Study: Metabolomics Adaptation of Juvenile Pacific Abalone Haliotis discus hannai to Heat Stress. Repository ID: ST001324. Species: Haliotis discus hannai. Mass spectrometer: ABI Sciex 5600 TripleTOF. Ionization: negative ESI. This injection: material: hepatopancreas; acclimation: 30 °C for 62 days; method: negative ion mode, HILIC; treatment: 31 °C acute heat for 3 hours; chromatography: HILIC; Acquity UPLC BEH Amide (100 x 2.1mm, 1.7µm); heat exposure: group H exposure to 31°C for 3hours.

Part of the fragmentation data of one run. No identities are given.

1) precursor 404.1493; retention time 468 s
59.0119, 17 | 60.0191, 17 | 61.9892, 100 | 74.0278, 17 | 78.9557, 20
80.9714, 17 | 83.0495, 17 | 84.0450, 17 | 85.9990, 17 | 101.0279, 17
102.0503, 20 | 110.0253, 17 | 112.0064, 17 | 114.0188, 17 | 128.0304, 100
169.0989, 20 | 195.0731, 20 | 239.0657, 60 | 257.0775, 40 | 275.0951, 20
341.2010, 40 | 386.1131, 20

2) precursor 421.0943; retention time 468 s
61.9870, 43 | 78.9632, 100 | 87.0068, 43 | 96.9662, 43 | 127.0337, 43
141.0221, 43 | 213.0825, 50 | 222.0240, 43 | 226.1028, 43 | 230.0716, 43
231.1600, 43 | 234.9831, 43 | 241.0121, 100 | 254.0738, 43 | 254.1813, 43
269.0891, 43 | 279.2338, 43 | 338.9541, 50 | 356.2106, 50 | 358.1946, 50
383.2246, 100 | 386.1214, 50

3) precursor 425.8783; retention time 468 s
61.9870, 43 | 96.9620, 100 | 99.0209, 43 | 102.0148, 43 | 112.0719, 43
115.0053, 43 | 120.0046, 43 | 128.0336, 50 | 135.0571, 43 | 141.0188, 43
143.0470, 43 | 152.0435, 43 | 154.0602, 43 | 158.9227, 43 | 162.0578, 43
167.0202, 43 | 169.0258, 50 | 176.0268, 43 | 179.0470, 43 | 287.0465, 50
305.0461, 100 | 421.0818, 50

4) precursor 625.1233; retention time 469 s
78.9620, 50 | 85.0322, 43 | 129.9648, 43 | 142.0487, 43 | 173.0045, 100
210.9524, 50 | 216.0240, 50 | 274.0984, 50 | 275.0858, 100 | 297.1528, 50
306.0631, 50 | 320.0888, 50 | 341.0063, 50 | 359.0143, 100 | 403.0143, 100
451.3258, 50 | 467.2997, 43 | 472.9336, 43 | 477.1543, 43 | 565.0381, 50
585.1432, 50 | 587.1506, 50

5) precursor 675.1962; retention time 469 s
85.0309, 8 | 87.0120, 8 | 111.0077, 8 | 128.0351, 8 | 141.0105, 8
157.0134, 8 | 175.0288, 28 | 175.8478, 8 | 184.0343, 8 | 211.0973, 8
217.0249, 9 | 221.0660, 8 | 234.9917, 8 | 337.0835, 9 | 483.1281, 8
495.1154, 19 | 513.1122, 28 | 555.1307, 28 | 612.3448, 9 | 625.0823, 9
656.5850, 9 | 657.1577, 100

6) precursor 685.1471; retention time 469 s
88.9854, 8 | 101.0151, 8 | 113.0231, 8 | 141.0205, 8 | 173.0470, 8
216.0488, 8 | 218.0508, 8 | 262.9897, 8 | 299.0575, 8 | 301.7929, 8
306.9759, 8 | 359.0329, 9 | 403.0172, 18 | 502.0312, 9 | 513.1122, 9
612.3865, 9 | 623.1479, 9 | 625.0964, 100 | 657.1469, 18 | 659.1947, 18
675.1586, 35 | 685.1456, 9

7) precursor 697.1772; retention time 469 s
59.0130, 29 | 87.0094, 29 | 142.9966, 29 | 149.0399, 29 | 194.0107, 29
216.0963, 29 | 219.0605, 29 | 245.0915, 29 | 273.1151, 29 | 311.1759, 29
312.1782, 29 | 402.9974, 33 | 514.2015, 67 | 547.0876, 33 | 577.1279, 100
625.0999, 67 | 637.1633, 33 | 643.1046, 33 | 643.8568, 33 | 670.4963, 33
679.1373, 67 | 685.1898, 33

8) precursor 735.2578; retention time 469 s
89.0265, 43 | 124.0140, 43 | 141.0205, 43 | 143.0335, 43 | 175.0233, 43
179.0546, 50 | 186.0607, 43 | 214.0478, 43 | 243.0848, 43 | 268.1056, 43
283.0983, 43 | 320.0209, 43 | 321.0801, 43 | 325.1877, 43 | 577.0874, 50
643.6678, 50 | 654.1998, 50 | 697.2936, 50 | 697.4977, 50 | 703.1766, 100
713.1841, 50 | 717.1489, 50

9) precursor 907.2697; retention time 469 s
193.0411, 43 | 203.0232, 43 | 214.0436, 43 | 216.0488, 43 | 217.7480, 43
241.0099, 43 | 363.1105, 43 | 370.2307, 43 | 380.0127, 43 | 497.2158, 43
500.0934, 43 | 540.2166, 43 | 544.6187, 43 | 560.1550, 43 | 571.2282, 43
615.0184, 43 | 627.1606, 50 | 735.2505, 100 | 846.6302, 50 | 847.1496, 50
867.7491, 50 | 880.6088, 50

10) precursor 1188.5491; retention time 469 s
341.0997, 86 | 351.0047, 86 | 436.1754, 86 | 501.1374, 86 | 604.2482, 86
607.1085, 86 | 634.1163, 86 | 645.7053, 86 | 683.1827, 86 | 718.2445, 86
720.2571, 86 | 796.1742, 86 | 827.2744, 86 | 870.5084, 86 | 905.0299, 86
905.3639, 86 | 907.1957, 100 | 907.3312, 100 | 945.2970, 86 | 964.8969, 86
1016.8748, 86 | 1024.4174, 100

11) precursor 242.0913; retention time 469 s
59.0140, 86 | 61.9914, 4 | 66.0363, 4 | 78.9606, 100 | 96.9702, 5
110.0266, 4 | 114.9825, 4 | 122.9909, 4 | 153.0553, 4 | 155.1084, 4
159.0572, 4 | 168.0423, 4 | 181.1610, 4 | 184.0303, 4 | 224.1647, 4
225.1590, 4 | 225.9335, 4 | 226.0370, 4

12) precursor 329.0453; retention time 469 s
69.0108, 29 | 78.9644, 29 | 83.0584, 29 | 84.0527, 29 | 88.0361, 29
96.9647, 29 | 98.0262, 29 | 101.9778, 29 | 109.0574, 29 | 115.0021, 29
118.9936, 29 | 128.0366, 29 | 136.0517, 29 | 141.0170, 29 | 142.9326, 29
155.0087, 33 | 197.0643, 67 | 241.0533, 67 | 250.9316, 67 | 269.2040, 33
285.0354, 33 | 310.9178, 100

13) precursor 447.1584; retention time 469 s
59.0140, 50 | 61.9903, 100 | 74.0289, 21 | 80.9675, 21 | 88.0374, 21
109.0471, 21 | 112.9811, 21 | 124.0357, 21 | 128.0382, 50 | 141.0170, 21
142.0485, 21 | 149.0037, 21 | 154.9807, 21 | 157.1100, 21 | 167.0763, 21
201.0235, 75 | 259.1023, 50 | 276.0583, 25 | 294.0622, 25 | 326.0444, 50
384.2372, 50 | 429.1216, 50

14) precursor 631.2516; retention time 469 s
61.9936, 29 | 175.0231, 33 | 179.0374, 33 | 255.0937, 29 | 257.1245, 29
306.0775, 33 | 391.0297, 33 | 442.1414, 29 | 448.0532, 29 | 449.0740, 29
453.1453, 29 | 460.1453, 29 | 464.1693, 29 | 464.2814, 29 | 473.2081, 29
477.1323, 29 | 568.3494, 33 | 570.9958, 33 | 587.2589, 33 | 595.4366, 100
613.1233, 33 | 622.2039, 33

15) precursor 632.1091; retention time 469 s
78.9232, 14 | 138.0143, 17 | 175.0231, 17 | 182.0188, 100 | 218.0070, 17
238.1103, 14 | 277.0562, 34 | 280.0089, 17 | 291.0360, 17 | 295.0680, 17
333.0420, 17 | 449.0502, 17 | 465.0630, 14 | 467.0683, 14 | 485.1467, 17
569.3918, 34 | 570.0761, 17 | 596.3972, 17 | 597.1524, 17 | 614.0667, 34
614.2025, 67 | 630.1196, 17

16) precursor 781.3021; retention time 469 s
115.0383, 21 | 141.0203, 21 | 155.0437, 21 | 167.9931, 21 | 175.0602, 21
179.0581, 21 | 193.0760, 21 | 219.0998, 21 | 237.0662, 25 | 242.0077, 21
277.0936, 21 | 295.0752, 25 | 321.1276, 21 | 329.1730, 21 | 355.1157, 25
499.1600, 25 | 559.1935, 25 | 619.1964, 25 | 632.0754, 25 | 632.2132, 25
721.2560, 100 | 763.2521, 25

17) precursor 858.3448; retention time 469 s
175.0268, 29 | 186.0068, 29 | 193.0643, 29 | 237.0511, 29 | 294.0839, 29
355.1236, 33 | 391.0464, 29 | 398.0443, 29 | 423.0994, 29 | 439.1413, 29
452.1526, 33 | 470.1195, 29 | 483.7023, 29 | 559.1802, 29 | 563.1484, 29
595.1383, 29 | 601.6078, 29 | 607.2117, 29 | 622.1829, 33 | 628.9771, 29
637.1839, 100 | 798.2207, 33

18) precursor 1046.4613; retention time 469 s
154.9894, 86 | 189.0010, 86 | 408.1563, 86 | 429.1071, 86 | 484.0485, 86
585.2513, 86 | 631.7080, 86 | 637.2158, 100 | 649.2231, 86 | 681.2183, 86
726.8450, 86 | 755.2058, 86 | 831.7743, 86 | 840.2706, 86 | 858.2448, 100
874.1807, 86 | 946.1300, 86 | 947.2109, 86 | 955.3248, 86 | 955.8331, 86
956.2762, 86 | 957.7544, 86

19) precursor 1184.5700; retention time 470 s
71.9173, 43 | 116.8936, 43 | 175.0249, 43 | 226.0793, 43 | 229.0110, 43
290.0827, 43 | 453.2470, 43 | 467.0592, 43 | 699.2722, 43 | 767.2252, 43
833.0068, 43 | 837.1124, 43 | 928.3234, 43 | 935.2598, 43 | 986.0731, 43
1005.7905, 43 | 1009.3501, 43 | 1020.4708, 50 | 1046.3607, 50 | 1046.5471, 50
1124.3309, 100 | 1153.9554, 50

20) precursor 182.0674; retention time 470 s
41.9990, 67 | 57.9747, 29 | 59.0108, 33 | 69.0132, 29 | 77.0345, 29
78.9606, 100 | 79.9603, 67 | 94.0287, 33 | 95.0261, 29 | 96.0205, 29
108.0281, 29

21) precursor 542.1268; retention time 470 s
101.0221, 67 | 103.0321, 33 | 113.0244, 33 | 145.0218, 33 | 170.9862, 33
175.0212, 100 | 193.0369, 67 | 333.0420, 33 | 335.2692, 33 | 351.0623, 100
366.0591, 33 | 369.0361, 29 | 370.0032, 29 | 373.1374, 29 | 378.0233, 29
384.0885, 29 | 389.1617, 29 | 392.1866, 29 | 479.2588, 33 | 482.3464, 33
498.2467, 33 | 524.1238, 33

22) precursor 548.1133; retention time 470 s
61.9891, 67 | 94.9823, 33 | 95.9778, 29 | 128.0445, 29 | 129.0627, 29
139.0331, 29 | 166.0172, 29 | 175.0305, 33 | 191.0136, 29 | 192.9901, 29
200.9379, 29 | 208.0415, 29 | 217.9842, 29 | 225.0662, 29 | 269.0288, 33
313.0226, 33 | 368.0622, 29 | 373.0505, 67 | 461.0712, 33 | 485.3046, 100
489.0298, 33 | 518.1791, 33

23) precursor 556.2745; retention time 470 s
78.9606, 33 | 89.0198, 29 | 116.9407, 29 | 119.0396, 29 | 142.0100, 29
145.0099, 29 | 199.0102, 29 | 202.0230, 29 | 203.0109, 29 | 209.0135, 29
213.0577, 29 | 220.0202, 29 | 274.0865, 29 | 281.1388, 29 | 284.0895, 29
300.0495, 29 | 413.2312, 100 | 436.1279, 33 | 485.3139, 33 | 493.2779, 33
538.1276, 33 | 538.2515, 33

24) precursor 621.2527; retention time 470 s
72.9867, 43 | 78.9581, 100 | 87.0080, 100 | 96.9716, 43 | 134.0430, 43
135.0324, 43 | 145.0235, 43 | 166.0136, 43 | 183.0802, 43 | 193.0291, 43
208.0253, 43 | 209.0724, 50 | 220.0327, 43 | 263.0738, 43 | 321.0521, 50
443.1407, 100 | 481.2606, 43 | 482.1983, 43 | 490.1741, 50 | 581.6058, 50
594.5145, 50 | 603.1495, 50

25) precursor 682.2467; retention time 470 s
61.9947, 50 | 221.0344, 50 | 311.1656, 50 | 317.1135, 43 | 325.1848, 100
326.0571, 43 | 353.1930, 43 | 372.7005, 43 | 388.9400, 43 | 403.2001, 43
506.1639, 100 | 519.0624, 43 | 535.1456, 43 | 539.2267, 43 | 544.1229, 43
545.1002, 43 | 584.6735, 50 | 621.1703, 50 | 638.1314, 50 | 652.2954, 50
660.6488, 50 | 664.1608, 50

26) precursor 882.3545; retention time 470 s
212.0783, 29 | 252.0570, 33 | 262.0923, 29 | 273.0196, 29 | 295.1139, 29
304.0182, 29 | 311.1508, 29 | 315.1071, 29 | 342.1123, 29 | 355.1209, 33
363.0833, 29 | 369.0712, 29 | 479.1604, 29 | 517.1943, 33 | 682.2089, 33
721.2372, 67 | 763.2560, 100 | 781.2747, 67 | 838.2635, 67 | 842.2679, 33
842.7125, 33 | 873.2792, 33

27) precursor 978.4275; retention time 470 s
99.0040, 86 | 133.0119, 86 | 157.0149, 86 | 187.0643, 86 | 195.0277, 86
200.9897, 86 | 202.0510, 86 | 229.0854, 86 | 249.0585, 86 | 304.0011, 86
363.0887, 86 | 384.1023, 86 | 503.1617, 86 | 515.5497, 86 | 518.4895, 86
527.3234, 86 | 721.2523, 100 | 857.2488, 86 | 858.0760, 86 | 882.3058, 100
938.2405, 100 | 938.7744, 100

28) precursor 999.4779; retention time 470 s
60.0190, 29 | 142.0519, 29 | 274.0958, 29 | 310.0313, 29 | 324.0403, 29
327.0551, 29 | 328.1209, 29 | 334.0789, 29 | 469.1967, 29 | 536.6649, 29
587.1635, 29 | 615.2025, 29 | 634.0767, 29 | 636.1166, 29 | 678.0712, 29
697.2335, 29 | 778.1041, 29 | 798.1770, 29 | 959.2336, 33 | 969.3885, 33
978.3832, 100 | 981.3965, 33

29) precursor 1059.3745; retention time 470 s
51.9215, 86 | 141.0120, 86 | 145.0506, 86 | 165.0066, 86 | 229.0259, 86
403.0647, 86 | 526.0978, 86 | 532.0714, 86 | 534.1480, 86 | 547.1364, 86
634.0732, 86 | 665.1752, 86 | 672.0576, 86 | 688.1976, 86 | 939.2954, 100
979.2889, 100 | 979.7991, 100 | 999.1830, 100 | 999.3429, 100 | 999.4717, 100
1019.2861, 100 | 1056.0793, 100

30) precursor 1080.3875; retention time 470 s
53.0700, 43 | 119.0320, 43 | 120.8820, 43 | 223.0195, 43 | 410.9604, 43
495.0460, 43 | 565.0309, 43 | 655.1843, 43 | 704.2010, 43 | 855.3448, 43
872.2745, 50 | 882.4269, 43 | 885.1592, 43 | 896.8500, 43 | 897.1614, 43
900.1356, 43 | 902.6967, 43 | 906.4161, 43 | 939.3170, 43 | 945.3305, 43
998.9209, 43 | 1059.3014, 100

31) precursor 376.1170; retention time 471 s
61.9891, 100 | 86.0250, 29 | 87.0080, 29 | 96.0122, 29 | 112.0911, 29
114.0126, 29 | 116.0776, 29 | 122.9815, 29 | 127.0146, 29 | 128.0302, 33
131.0483, 33 | 132.0234, 29 | 136.0042, 29 | 138.0654, 29 | 142.0485, 29
148.0087, 29 | 149.0397, 29 | 160.0032, 29 | 174.0836, 29 | 182.0473, 29
242.0908, 33 | 243.0757, 33

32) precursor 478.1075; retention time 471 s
59.0151, 29 | 69.0353, 29 | 72.9915, 29 | 78.9169, 33 | 80.9194, 29
81.0320, 33 | 82.0331, 29 | 85.0321, 29 | 93.0365, 29 | 96.9688, 33
115.0021, 67 | 121.0288, 67 | 143.0401, 33 | 157.0149, 67 | 165.0228, 33
186.0413, 100 | 193.0174, 33 | 194.0281, 29 | 212.0558, 33 | 217.0329, 33
229.0280, 67 | 273.0149, 67

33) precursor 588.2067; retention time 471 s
85.0308, 43 | 96.9605, 43 | 111.0180, 43 | 112.0137, 43 | 113.0184, 43
128.0302, 43 | 171.0450, 43 | 173.0098, 43 | 174.0187, 43 | 175.0342, 43
186.0413, 50 | 193.0369, 43 | 218.0091, 100 | 238.0322, 50 | 351.0385, 50
373.0261, 43 | 383.2131, 43 | 386.1872, 43 | 390.9574, 43 | 423.1080, 50
552.0715, 50 | 570.0660, 50

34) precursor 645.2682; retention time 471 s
96.9647, 43 | 120.0706, 43 | 129.0196, 43 | 132.0315, 43 | 142.0452, 43
159.9286, 43 | 166.0154, 43 | 175.0249, 43 | 188.9971, 43 | 218.0070, 50
227.0713, 43 | 249.0584, 43 | 251.0696, 43 | 262.8914, 43 | 382.9601, 50
398.9616, 50 | 521.1841, 50 | 524.9734, 50 | 565.2078, 50 | 571.1771, 50
582.3651, 100 | 588.2161, 50

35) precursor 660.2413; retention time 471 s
87.0145, 33 | 95.0343, 29 | 156.0426, 29 | 157.0184, 29 | 175.0267, 33
178.0328, 29 | 187.0701, 29 | 207.0070, 29 | 208.0273, 29 | 253.0508, 29
256.1047, 29 | 276.1306, 29 | 289.0376, 29 | 292.0510, 29 | 297.1549, 29
308.0179, 29 | 313.1196, 29 | 319.1061, 29 | 322.8499, 29 | 442.0970, 33
597.4099, 67 | 645.2653, 100

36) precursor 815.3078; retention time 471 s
145.0167, 43 | 237.0749, 43 | 339.0261, 43 | 340.0101, 43 | 349.0771, 43
375.1706, 100 | 491.1733, 43 | 493.1935, 43 | 506.9198, 43 | 520.2028, 43
521.1616, 43 | 534.1707, 43 | 581.2025, 50 | 630.1971, 50 | 630.6805, 100
632.0541, 50 | 639.1399, 50 | 660.2262, 50 | 704.6821, 43 | 723.7150, 43
775.2137, 50 | 775.7186, 50

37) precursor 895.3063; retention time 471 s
291.0360, 43 | 311.1606, 43 | 350.0387, 43 | 359.0112, 43 | 374.0826, 43
404.1177, 43 | 527.0781, 50 | 534.1642, 43 | 549.0807, 43 | 557.4900, 43
558.8047, 43 | 581.1686, 50 | 795.4160, 43 | 799.1142, 43 | 803.7410, 43
803.8605, 43 | 807.3466, 43 | 815.1237, 100 | 815.2922, 50 | 835.0156, 50
851.2766, 50 | 877.2996, 50

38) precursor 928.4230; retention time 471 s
142.0452, 86 | 256.1002, 100 | 409.1647, 86 | 489.1510, 86 | 492.1455, 86
498.0930, 86 | 505.1211, 86 | 505.2506, 86 | 526.2170, 86 | 527.2136, 86
528.0852, 86 | 804.1873, 86 | 805.0842, 86 | 809.3284, 86 | 844.3205, 86
848.7527, 100 | 849.2441, 86 | 850.7395, 86 | 868.2283, 86 | 869.0774, 86
872.3948, 86 | 895.3270, 100

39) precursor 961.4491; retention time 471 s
208.1124, 86 | 336.0081, 86 | 351.0464, 86 | 414.3604, 86 | 432.9027, 86
478.0996, 86 | 492.1642, 86 | 509.0609, 86 | 527.0814, 100 | 543.6215, 86
644.2483, 86 | 690.2747, 86 | 741.8911, 86 | 746.3456, 86 | 748.2472, 86
785.2982, 100 | 880.1281, 100 | 901.1393, 100 | 917.2326, 100 | 917.3646, 100
928.3061, 100 | 931.2800, 100

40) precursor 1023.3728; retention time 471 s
113.0229, 43 | 259.0480, 43 | 333.0471, 43 | 458.0796, 43 | 527.0717, 43
582.8434, 43 | 587.1567, 43 | 634.1085, 43 | 635.1068, 43 | 653.5054, 43
656.0766, 43 | 661.1690, 43 | 665.0918, 43 | 674.2670, 43 | 847.2590, 50
891.2319, 43 | 901.2068, 43 | 903.1907, 43 | 919.9628, 43 | 924.7001, 43
961.4153, 100 | 1005.3982, 50

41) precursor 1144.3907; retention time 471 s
301.0386, 43 | 352.0793, 43 | 396.1176, 43 | 519.7158, 43 | 520.9756, 43
632.0682, 43 | 661.1726, 43 | 775.0847, 43 | 776.2119, 43 | 847.3286, 43
848.4579, 43 | 849.3014, 43 | 855.0817, 43 | 861.1207, 43 | 887.8746, 43
918.3353, 43 | 919.3448, 43 | 921.3699, 43 | 928.1777, 43 | 1023.3054, 100
1023.4358, 50 | 1126.4381, 50

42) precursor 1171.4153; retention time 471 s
328.0419, 86 | 527.0942, 86 | 995.3220, 86 | 1006.4946, 86 | 1073.2744, 86
1091.2628, 86 | 1091.3789, 86 | 1108.8486, 86 | 1111.4286, 86 | 1114.3116, 86
1126.3862, 86 | 1130.5027, 86 | 1131.2588, 86 | 1131.8876, 86 | 1134.7734, 86
1140.5657, 86 | 1144.2706, 100 | 1144.4370, 100 | 1145.4641, 86 | 1149.6868, 86
1161.5342, 86 | 1165.9783, 86

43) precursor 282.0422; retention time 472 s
61.9880, 86 | 79.9540, 86 | 80.9637, 100 | 111.0194, 86 | 119.9844, 86
124.0091, 86 | 133.9909, 86 | 143.0333, 86 | 150.0381, 100 | 158.1068, 86
166.0154, 86 | 182.0681, 86 | 200.1458, 86

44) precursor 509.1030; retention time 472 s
59.0118, 100 | 72.9879, 43 | 80.9674, 43 | 113.0229, 43 | 124.0060, 43
129.0148, 43 | 132.0153, 43 | 153.0674, 43 | 155.0383, 43 | 156.0075, 43
157.0096, 43 | 158.9242, 43 | 166.0099, 43 | 175.0193, 50 | 181.0815, 43
186.1006, 43 | 188.0034, 43 | 220.0285, 50 | 259.0411, 50 | 261.0285, 50
333.0496, 50 | 509.0989, 50

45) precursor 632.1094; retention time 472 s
115.0006, 7 | 136.0074, 7 | 175.0286, 14 | 182.0150, 100 | 188.0554, 14
192.0307, 7 | 193.0096, 7 | 206.0133, 7 | 218.0132, 7 | 238.0105, 7
262.0080, 7 | 273.0056, 7 | 280.0065, 7 | 290.0802, 7 | 291.0359, 7
298.0276, 14 | 333.0418, 21 | 351.0621, 7 | 449.0620, 21 | 514.0956, 14
588.2058, 14 | 614.0595, 21

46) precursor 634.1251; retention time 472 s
115.0021, 4 | 124.0044, 54 | 157.0114, 11 | 166.0172, 12 | 175.0230, 41
182.0074, 4 | 208.0313, 4 | 220.0326, 12 | 238.0365, 3 | 259.0502, 3
282.0278, 100 | 291.0336, 8 | 315.0347, 3 | 333.0470, 23 | 351.0543, 10
435.0719, 43 | 447.0749, 3 | 467.0560, 18 | 491.0611, 6 | 509.0798, 38
616.0844, 4 | 632.0928, 5

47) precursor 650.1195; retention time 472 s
124.0091, 38 | 157.0008, 13 | 175.0230, 51 | 182.0093, 51 | 220.0285, 13
282.0301, 100 | 333.0444, 38 | 351.0464, 13 | 435.0865, 38 | 467.0681, 26
474.2204, 13 | 480.8875, 11 | 509.0798, 38 | 510.2124, 13 | 562.2781, 13
606.1108, 13 | 614.0734, 13 | 616.0565, 13 | 632.0575, 97 | 633.2487, 13
634.1048, 64 | 641.2554, 13

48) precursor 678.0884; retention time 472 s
61.9880, 67 | 74.0289, 29 | 81.9555, 29 | 96.9660, 29 | 115.0021, 29
175.0286, 33 | 183.0782, 29 | 193.9987, 29 | 304.0108, 100 | 322.0196, 67
351.0569, 67 | 373.0205, 33 | 498.0207, 33 | 519.9976, 33 | 531.0506, 33
571.0595, 29 | 574.0354, 29 | 604.0471, 67 | 616.0321, 33 | 634.0729, 33
656.0729, 67 | 660.1575, 33

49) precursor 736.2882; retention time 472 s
72.9987, 86 | 124.0091, 86 | 145.0099, 86 | 153.0031, 86 | 201.9710, 86
204.0855, 86 | 205.0845, 86 | 211.0317, 86 | 304.0010, 100 | 305.9102, 86
316.0357, 86 | 345.0923, 86 | 353.0609, 86 | 370.2194, 86 | 429.1506, 86
586.1524, 86 | 593.2472, 86 | 594.8672, 86 | 596.2768, 86 | 601.1941, 86
656.0801, 100 | 678.0673, 100

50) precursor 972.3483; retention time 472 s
171.0045, 43 | 181.0626, 43 | 185.0649, 43 | 282.0278, 43 | 331.0803, 43
335.1147, 43 | 375.0943, 43 | 509.0767, 43 | 527.0812, 50 | 541.2484, 43
553.1417, 43 | 554.1436, 43 | 557.0553, 43 | 567.6593, 43 | 574.0152, 50
582.1988, 43 | 592.0361, 43 | 718.2246, 50 | 736.2405, 100 | 892.2179, 50
912.2341, 50 | 928.3102, 50

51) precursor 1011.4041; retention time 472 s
175.0249, 29 | 337.9040, 29 | 476.1135, 29 | 527.1135, 33 | 587.1872, 29
603.0044, 29 | 628.1736, 29 | 633.0542, 29 | 643.2035, 29 | 653.2287, 29
658.0541, 29 | 666.2918, 29 | 680.2280, 29 | 691.2718, 29 | 933.3308, 29
967.3765, 33 | 971.2924, 33 | 971.7611, 33 | 972.2693, 100 | 972.3832, 67
993.2833, 33 | 1008.1804, 33

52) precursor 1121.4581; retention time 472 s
252.0592, 43 | 303.9985, 43 | 349.1164, 43 | 528.1141, 43 | 544.2211, 43
579.2863, 43 | 600.1539, 43 | 601.1286, 43 | 601.8041, 43 | 603.2219, 50
634.0836, 43 | 647.2336, 50 | 658.4976, 43 | 718.2208, 43 | 723.2007, 43
785.2429, 43 | 789.2607, 50 | 830.2062, 43 | 1011.3554, 100 | 1011.4805, 50
1023.2827, 43 | 1077.3755, 50

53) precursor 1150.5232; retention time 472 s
174.9431, 21 | 259.0140, 21 | 371.0960, 21 | 527.0619, 25 | 647.2193, 25
657.9712, 21 | 683.1156, 21 | 689.2411, 21 | 692.0701, 21 | 696.4319, 21
761.2886, 21 | 774.2670, 25 | 876.4297, 21 | 876.6959, 21 | 898.0074, 21
902.2869, 21 | 987.3882, 25 | 1031.3994, 100 | 1062.4868, 25 | 1106.4163, 25
1121.3875, 75 | 1132.4926, 25

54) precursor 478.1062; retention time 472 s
80.9700, 43 | 85.0269, 50 | 87.0066, 50 | 114.9991, 50 | 121.0303, 50
124.0044, 43 | 131.0419, 43 | 133.0215, 43 | 139.0381, 43 | 140.0673, 43
141.0136, 43 | 142.0518, 43 | 154.0687, 43 | 157.0131, 100 | 160.1010, 43
165.0191, 50 | 181.0531, 43 | 183.0269, 50 | 186.0336, 100 | 217.0349, 50
273.0265, 50 | 325.1796, 50

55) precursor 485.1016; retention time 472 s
40.9996, 43 | 57.0348, 43 | 87.0591, 43 | 111.0031, 43 | 115.0051, 50
122.9815, 43 | 125.0614, 43 | 127.0351, 43 | 131.0000, 50 | 145.0505, 43
152.0537, 43 | 154.0652, 43 | 157.0078, 43 | 164.0188, 43 | 175.0360, 43
193.0408, 100 | 225.0809, 50 | 311.1631, 100 | 327.2228, 50 | 351.0779, 50
356.2287, 50 | 467.2990, 50

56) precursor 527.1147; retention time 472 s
59.0118, 2 | 73.0299, 4 | 85.0321, 1 | 87.0079, 13 | 101.0249, 3
103.0391, 4 | 113.0229, 6 | 115.0051, 4 | 129.0179, 3 | 131.0354, 15
157.0114, 9 | 175.0249, 100 | 193.0369, 21 | 273.0265, 1 | 291.0407, 3
307.0616, 1 | 333.0444, 3 | 351.0569, 42 | 369.0711, 1 | 393.0608, 1
467.0681, 4 | 509.0767, 1

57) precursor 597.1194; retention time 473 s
61.9891, 43 | 83.0148, 43 | 85.0308, 43 | 90.9862, 43 | 115.0036, 43
131.0435, 43 | 142.0568, 43 | 144.0267, 43 | 149.0105, 43 | 157.0043, 100
167.0454, 43 | 171.0082, 43 | 175.0249, 50 | 186.0623, 43 | 191.0369, 43
213.1048, 43 | 240.0223, 43 | 245.0318, 43 | 254.0555, 43 | 341.1953, 43
421.0494, 50 | 534.2940, 50

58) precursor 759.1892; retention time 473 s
96.9619, 21 | 279.0690, 21 | 313.0051, 21 | 318.9504, 21 | 324.0833, 21
351.0516, 21 | 437.1086, 21 | 448.1125, 21 | 472.1570, 21 | 500.1650, 21
521.1904, 21 | 523.0914, 21 | 527.0812, 25 | 542.1217, 25 | 571.0427, 21
583.1147, 100 | 583.4100, 21 | 583.9430, 21 | 591.5267, 21 | 599.3693, 21
603.2150, 21 | 662.1918, 21

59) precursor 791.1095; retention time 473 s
83.0533, 21 | 123.0532, 21 | 186.0681, 21 | 198.9923, 21 | 287.0722, 21
304.9573, 21 | 323.1681, 21 | 340.0904, 21 | 343.1475, 21 | 387.0631, 21
402.9855, 50 | 421.1215, 21 | 438.0992, 21 | 482.9545, 75 | 583.0909, 25
629.0051, 50 | 645.0010, 100 | 679.1509, 25 | 748.2509, 25 | 759.1730, 75
759.3202, 25 | 773.3132, 25

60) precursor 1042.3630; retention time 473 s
339.1994, 86 | 391.1741, 86 | 397.1223, 86 | 403.0081, 86 | 513.0446, 86
514.1179, 100 | 554.1072, 86 | 568.0947, 86 | 629.0369, 86 | 645.0082, 100
670.9867, 86 | 689.1673, 86 | 693.0834, 86 | 710.2925, 86 | 781.2234, 86
791.2637, 86 | 791.5404, 86 | 802.0565, 86 | 820.2189, 86 | 878.3820, 86
896.1302, 86 | 935.2466, 86

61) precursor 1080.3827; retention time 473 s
147.0477, 43 | 382.9985, 43 | 428.1468, 43 | 432.7008, 43 | 470.2839, 43
527.0941, 43 | 682.0949, 43 | 689.2780, 43 | 706.0964, 43 | 710.1089, 50
776.2078, 43 | 790.2797, 43 | 865.6669, 43 | 885.2718, 43 | 901.0041, 43
904.2847, 43 | 916.5345, 43 | 919.2679, 43 | 949.4307, 43 | 950.6826, 43
1020.5064, 50 | 1042.3140, 100

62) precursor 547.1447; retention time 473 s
61.9881, 67 | 94.9823, 33 | 131.0323, 33 | 164.0693, 29 | 173.0007, 67
175.0194, 29 | 181.0646, 29 | 183.0214, 29 | 184.0361, 29 | 199.1789, 29
217.0020, 29 | 218.0839, 29 | 256.9737, 33 | 346.0251, 29 | 353.0664, 100
353.2038, 29 | 356.2449, 29 | 368.1190, 29 | 369.0714, 33 | 483.3070, 33
484.3178, 100 | 529.1000, 33

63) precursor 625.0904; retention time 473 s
78.9607, 20 | 96.9564, 20 | 113.0215, 20 | 173.0044, 20 | 175.0231, 20
176.9340, 17 | 193.0351, 20 | 202.0731, 17 | 226.9466, 40 | 254.1027, 17
255.0938, 17 | 257.0863, 17 | 260.1440, 17 | 274.2471, 17 | 351.0572, 40
449.1011, 20 | 461.0382, 20 | 481.0235, 20 | 505.0203, 40 | 527.0914, 60
565.0445, 100 | 585.1870, 20
